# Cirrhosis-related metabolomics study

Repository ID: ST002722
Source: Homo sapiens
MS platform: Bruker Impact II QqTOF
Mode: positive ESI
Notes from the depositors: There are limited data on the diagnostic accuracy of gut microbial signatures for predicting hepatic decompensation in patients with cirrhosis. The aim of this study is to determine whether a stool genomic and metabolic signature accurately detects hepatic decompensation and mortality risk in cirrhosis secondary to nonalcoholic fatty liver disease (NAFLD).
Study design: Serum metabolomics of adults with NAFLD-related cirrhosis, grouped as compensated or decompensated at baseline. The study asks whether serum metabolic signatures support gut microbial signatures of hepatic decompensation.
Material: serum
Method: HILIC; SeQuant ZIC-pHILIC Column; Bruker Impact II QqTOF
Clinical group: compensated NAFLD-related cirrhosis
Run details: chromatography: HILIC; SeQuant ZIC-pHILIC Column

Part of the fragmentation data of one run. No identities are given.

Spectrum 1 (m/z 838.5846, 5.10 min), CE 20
| 87.081 | 36 |
| 89.060 | 100 |
| 101.096 | 36 |
| 103.076 | 48 |
| 117.091 | 33 |
| 133.087 | 71 |
| 147.103 | 52 |
| 159.139 | 28 |
| 177.112 | 41 |
| 191.127 | 32 |
| 496.344 | 44 |
| 520.343 | 30 |
| 522.356 | 33 |
| 524.371 | 77 |

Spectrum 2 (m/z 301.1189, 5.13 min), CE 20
| 255.114 | 100 |

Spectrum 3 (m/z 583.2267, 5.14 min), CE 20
| 155.010 | 8 |
| 253.098 | 13 |
| 295.108 | 52 |
| 296.112 | 9 |
| 297.123 | 57 |
| 298.128 | 12 |
| 299.137 | 7 |
| 522.231 | 8 |
| 524.371 | 6 |
| 537.254 | 10 |
| 538.255 | 7 |
| 566.326 | 7 |
| 581.241 | 100 |

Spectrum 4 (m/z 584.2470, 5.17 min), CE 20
| 155.012 | 9 |
| 295.105 | 18 |
| 296.112 | 12 |
| 297.124 | 88 |
| 298.127 | 20 |
| 299.140 | 13 |
| 341.303 | 8 |
| 538.257 | 11 |
| 581.243 | 30 |
| 582.249 | 100 |

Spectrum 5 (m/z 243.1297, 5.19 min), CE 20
| 84.044 | 54 |
| 86.097 | 100 |

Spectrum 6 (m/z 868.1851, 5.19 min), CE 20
| 87.081 | 23 |
| 89.060 | 100 |
| 103.076 | 45 |
| 117.092 | 21 |
| 133.086 | 69 |
| 145.123 | 21 |
| 147.102 | 40 |
| 177.114 | 38 |
| 191.127 | 32 |
| 205.144 | 21 |
| 496.341 | 72 |
| 633.257 | 23 |

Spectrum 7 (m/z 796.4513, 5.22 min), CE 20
| 73.028 | 2 |
| 87.044 | 2 |
| 89.060 | 9 |
| 101.096 | 2 |
| 103.075 | 5 |
| 117.092 | 2 |
| 133.087 | 9 |
| 147.102 | 4 |
| 159.139 | 3 |
| 177.113 | 3 |
| 184.073 | 3 |
| 191.128 | 3 |
| 205.145 | 3 |
| 494.326 | 2 |
| 496.341 | 100 |
| 497.344 | 29 |
| 498.348 | 6 |

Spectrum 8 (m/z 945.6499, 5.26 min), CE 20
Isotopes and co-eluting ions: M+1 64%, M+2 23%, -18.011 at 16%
| 89.060 | 4 |
| 133.087 | 3 |
| 147.101 | 2 |
| 494.327 | 2 |
| 496.342 | 100 |
| 497.344 | 26 |
| 498.346 | 5 |
| 945.656 | 3 |

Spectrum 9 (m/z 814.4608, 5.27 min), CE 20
| 73.029 | 3 |
| 73.065 | 3 |
| 87.044 | 4 |
| 87.081 | 7 |
| 89.060 | 21 |
| 101.060 | 4 |
| 101.096 | 3 |
| 103.076 | 13 |
| 117.092 | 5 |
| 131.108 | 3 |
| 133.087 | 16 |
| 145.123 | 3 |
| 147.103 | 8 |
| 159.138 | 3 |
| 177.112 | 7 |
| 184.075 | 3 |
| 191.129 | 8 |
| 205.143 | 3 |
| 496.342 | 100 |
| 497.345 | 27 |
| 498.345 | 5 |
| 583.257 | 10 |
| 811.608 | 3 |
| 812.172 | 3 |
| 812.609 | 4 |
| 812.768 | 4 |

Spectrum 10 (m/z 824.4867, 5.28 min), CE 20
| 85.065 | 6 |
| 87.044 | 5 |
| 87.081 | 8 |
| 89.060 | 26 |
| 101.060 | 5 |
| 101.096 | 6 |
| 103.076 | 16 |
| 115.112 | 7 |
| 117.092 | 7 |
| 129.093 | 7 |
| 133.087 | 29 |
| 145.123 | 8 |
| 147.102 | 14 |
| 159.139 | 5 |
| 161.118 | 5 |
| 177.114 | 7 |
| 184.075 | 6 |
| 191.128 | 11 |
| 205.142 | 7 |
| 496.338 | 12 |
| 522.354 | 34 |
| 523.362 | 11 |
| 524.372 | 100 |
| 525.375 | 29 |
| 526.379 | 4 |
| 583.256 | 22 |
| 584.257 | 8 |
| 822.565 | 5 |

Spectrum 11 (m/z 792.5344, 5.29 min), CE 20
| 73.029 | 3 |
| 73.065 | 3 |
| 85.064 | 2 |
| 87.044 | 3 |
| 87.080 | 3 |
| 89.060 | 15 |
| 101.060 | 3 |
| 101.096 | 4 |
| 103.076 | 9 |
| 115.113 | 3 |
| 117.092 | 2 |
| 129.092 | 3 |
| 131.108 | 4 |
| 133.087 | 12 |
| 145.123 | 2 |
| 147.102 | 8 |
| 159.139 | 3 |
| 161.119 | 3 |
| 177.113 | 5 |
| 184.074 | 3 |
| 191.129 | 4 |
| 205.146 | 4 |
| 235.155 | 2 |
| 494.329 | 4 |
| 496.341 | 100 |
| 497.345 | 14 |

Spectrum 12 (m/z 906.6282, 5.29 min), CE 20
| 87.080 | 4 |
| 89.060 | 9 |
| 103.076 | 3 |
| 133.087 | 7 |
| 147.102 | 4 |
| 177.115 | 3 |
| 191.127 | 3 |
| 496.340 | 100 |
| 497.345 | 22 |
| 498.348 | 5 |
| 627.536 | 4 |
| 628.541 | 3 |

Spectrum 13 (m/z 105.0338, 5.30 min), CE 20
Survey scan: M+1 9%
| 77.039 | 100 |
| 105.034 | 89 |

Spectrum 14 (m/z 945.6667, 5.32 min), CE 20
| 89.060 | 3 |
| 496.341 | 100 |
| 497.344 | 25 |
| 498.346 | 5 |

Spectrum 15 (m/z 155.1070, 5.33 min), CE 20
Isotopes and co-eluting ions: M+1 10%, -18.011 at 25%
| 92.050 | 76 |
| 95.087 | 41 |
| 98.061 | 29 |
| 108.046 | 39 |
| 136.040 | 100 |
| 153.067 | 52 |

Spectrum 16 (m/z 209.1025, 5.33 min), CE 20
| 87.044 | 100 |

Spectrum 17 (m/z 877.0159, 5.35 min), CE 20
| 87.081 | 25 |
| 89.060 | 100 |
| 101.060 | 16 |
| 103.076 | 50 |
| 117.092 | 19 |
| 129.091 | 26 |
| 131.071 | 16 |
| 131.108 | 29 |
| 133.086 | 70 |
| 145.123 | 16 |
| 147.102 | 65 |
| 161.117 | 17 |
| 177.113 | 23 |
| 191.127 | 36 |
| 205.143 | 20 |
| 496.338 | 27 |
| 497.339 | 19 |
| 524.374 | 23 |
| 874.404 | 16 |

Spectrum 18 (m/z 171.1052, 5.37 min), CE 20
| 67.054 | 89 |
| 95.086 | 100 |

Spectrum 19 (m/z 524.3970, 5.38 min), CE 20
| 86.096 | 4 |
| 104.107 | 83 |
| 105.111 | 4 |
| 184.074 | 100 |
| 185.078 | 7 |
| 258.111 | 2 |
| 504.348 | 2 |
| 506.363 | 7 |
| 522.358 | 45 |

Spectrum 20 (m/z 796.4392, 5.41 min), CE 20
| 87.081 | 2 |
| 89.059 | 10 |
| 103.075 | 5 |
| 117.091 | 2 |
| 133.086 | 10 |
| 147.102 | 4 |
| 177.112 | 3 |
| 184.074 | 4 |
| 191.128 | 2 |
| 494.323 | 3 |
| 496.341 | 100 |
| 497.343 | 28 |
| 498.347 | 4 |

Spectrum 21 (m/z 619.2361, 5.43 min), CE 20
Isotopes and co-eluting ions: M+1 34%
| 89.060 | 5 |
| 255.115 | 5 |
| 299.141 | 11 |
| 301.118 | 100 |
| 302.122 | 18 |
| 599.252 | 6 |
| 617.261 | 16 |

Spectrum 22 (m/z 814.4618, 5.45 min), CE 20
| 87.044 | 2 |
| 87.081 | 2 |
| 89.060 | 14 |
| 101.060 | 2 |
| 101.097 | 2 |
| 103.076 | 8 |
| 115.112 | 3 |
| 129.091 | 4 |
| 133.087 | 12 |
| 145.123 | 3 |
| 147.102 | 6 |
| 159.140 | 3 |
| 161.118 | 3 |
| 177.112 | 5 |
| 184.074 | 5 |
| 191.128 | 5 |
| 205.144 | 2 |
| 496.340 | 100 |
| 497.345 | 25 |
| 498.347 | 5 |
| 583.257 | 2 |
| 811.607 | 3 |
| 812.587 | 2 |
| 812.614 | 3 |

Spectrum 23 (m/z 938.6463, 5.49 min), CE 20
| 87.081 | 23 |
| 89.060 | 100 |
| 103.076 | 46 |
| 117.092 | 28 |
| 129.092 | 25 |
| 133.087 | 85 |
| 147.103 | 39 |
| 159.140 | 25 |
| 177.112 | 26 |
| 191.130 | 37 |
| 496.340 | 81 |
| 497.347 | 39 |
| 524.377 | 35 |
| 525.375 | 31 |
| 938.659 | 47 |

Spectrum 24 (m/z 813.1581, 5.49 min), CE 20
| 73.064 | 2 |
| 87.044 | 3 |
| 87.080 | 4 |
| 89.060 | 17 |
| 101.060 | 3 |
| 101.097 | 3 |
| 103.076 | 8 |
| 115.113 | 2 |
| 117.092 | 3 |
| 131.108 | 3 |
| 133.087 | 15 |
| 143.108 | 2 |
| 145.124 | 2 |
| 147.102 | 7 |
| 159.140 | 4 |
| 161.117 | 2 |
| 177.113 | 6 |
| 184.074 | 15 |
| 191.129 | 4 |
| 235.153 | 2 |
| 249.172 | 2 |
| 496.341 | 100 |
| 497.345 | 27 |
| 498.348 | 4 |
| 810.603 | 10 |
| 811.609 | 8 |

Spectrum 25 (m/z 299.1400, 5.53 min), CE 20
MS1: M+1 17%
| 225.103 | 16 |
| 255.113 | 32 |
| 299.139 | 100 |

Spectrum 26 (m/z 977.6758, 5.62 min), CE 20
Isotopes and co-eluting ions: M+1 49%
| 104.107 | 2 |
| 480.345 | 5 |
| 481.350 | 1 |
| 482.330 | 4 |
| 482.359 | 7 |
| 483.366 | 2 |
| 496.341 | 30 |
| 497.344 | 10 |
| 498.341 | 2 |
| 520.341 | 1 |
| 522.358 | 2 |
| 524.370 | 4 |
| 544.343 | 2 |
| 599.437 | 1 |
| 975.676 | 42 |
| 977.683 | 100 |

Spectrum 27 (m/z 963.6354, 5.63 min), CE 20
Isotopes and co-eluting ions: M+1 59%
| 89.059 | 1 |
| 104.107 | 2 |
| 184.073 | 1 |
| 468.310 | 8 |
| 469.317 | 2 |
| 496.341 | 30 |
| 497.343 | 9 |
| 498.348 | 2 |
| 524.370 | 4 |
| 525.377 | 2 |
| 599.445 | 1 |
| 961.640 | 4 |
| 963.644 | 100 |

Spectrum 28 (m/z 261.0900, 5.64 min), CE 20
| 84.045 | 100 |

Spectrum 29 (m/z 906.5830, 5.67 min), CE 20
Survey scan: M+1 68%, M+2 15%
| 468.312 | 3 |
| 494.326 | 2 |
| 496.342 | 100 |
| 497.345 | 24 |
| 498.346 | 6 |

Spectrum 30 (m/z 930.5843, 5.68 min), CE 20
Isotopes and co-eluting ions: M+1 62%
| 496.340 | 100 |
| 497.344 | 26 |
| 498.346 | 4 |
| 520.343 | 4 |
| 522.356 | 5 |
| 524.374 | 8 |
